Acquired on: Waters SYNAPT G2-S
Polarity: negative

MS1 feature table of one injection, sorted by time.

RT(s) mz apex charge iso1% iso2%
828 354.835 3.7e2 - - -
828 422.822 3.5e2 - - -
828 537.763 3.2e2 - - -
828 339.826 3.0e2 - - -
828 308.862 3.0e2 - - -
828 478.770 2.9e2 - - -
828 137.898 2.9e2 - - -
828 531.755 2.8e2 - - -
828 563.725 2.8e2 - - -
828 592.727 2.5e2 - - -
828 506.768 2.5e2 - - -
828 686.771 2.5e2 - - -
828 564.765 2.5e2 - - -
828 321.856 2.2e2 - - -
828 508.772 2.2e2 - - -
828 452.810 2.2e2 - - -
828 634.756 1.6e2 - - -
828 445.832 1.5e2 - - -
833 163.941 8.6e2 - - -
833 271.874 6.7e2 - - -
833 427.856 5.4e2 - - -
833 459.829 5.3e2 - - -
833 428.793 4.5e2 - - -
833 388.801 4.1e2 - - -
833 385.869 4.1e2 - - -
833 244.880 3.8e2 - - -
833 326.900 3.1e2 - - -
833 582.771 2.9e2 - - -
833 469.818 2.6e2 - - -
833 149.927 2.5e2 - - -
833 222.845 2.2e2 - - -
833 397.000 1.9e2 - - -
833 162.933 1.8e2 - - -
833 504.801 1.8e2 - - -
837 211.908 7.1e2 - - -
837 492.805 6.6e2 - - -
837 556.814 5.1e2 - - -
837 527.818 4.2e2 - - -
837 260.862 4.1e2 - - -
837 245.895 3.9e2 - - -
837 574.757 3.8e2 - - -
837 346.839 3.6e2 - - -
837 273.865 2.7e2 - - -
837 197.902 2.7e2 - - -
837 410.781 2.6e2 - - -
837 520.797 2.1e2 - - -
837 642.742 1.9e2 - - -
837 372.902 1.9e2 - - -
837 199.941 1.8e2 - - -
837 262.889 1.6e2 - - -
841 237.907 7.5e2 - - -
841 492.802 6.9e2 - - -
841 196.913 4.2e2 - - -
841 272.880 3.4e2 - - -
841 241.905 3.4e2 - - -
841 303.913 3.2e2 - - -
841 354.855 3.1e2 - - -
841 279.864 3.0e2 - - -
841 318.883 2.6e2 - - -
841 560.792 2.5e2 - - -
845 543.819 2.9e2 - - -
845 426.797 2.3e2 - - -
845 376.878 2.2e2 - - -
845 650.760 2.0e2 - - -
845 248.909 1.9e2 - - -
849 595.698 2.9e2 - - -
849 181.991 2.5e2 - - -
849 495.840 2.1e2 - - -
849 150.906 1.8e2 - - -
849 188.933 1.5e2 - - -
853 279.855 3.2e2 - - -
853 377.858 2.3e2 - - -
853 401.832 2.2e2 - - -
853 197.911 2.1e2 - - -
853 491.807 2.0e2 - - -
856 245.861 4.3e2 - - -
856 148.899 1.8e2 - - -
856 291.864 1.6e2 - - -
856 162.982 1.5e2 - - -
856 476.837 1.3e2 - - -
856 225.868 1.1e2 - - -
861 349.846 1.6e2 - - -
864 575.760 3.2e2 - - -
869 395.865 2.6e2 - - -
869 421.841 2.2e2 - - -
872 309.869 3.4e2 - - -
872 501.857 1.5e2 - - -
872 367.860 1.2e2 - - -
889 446.906 4.1e2 - - -
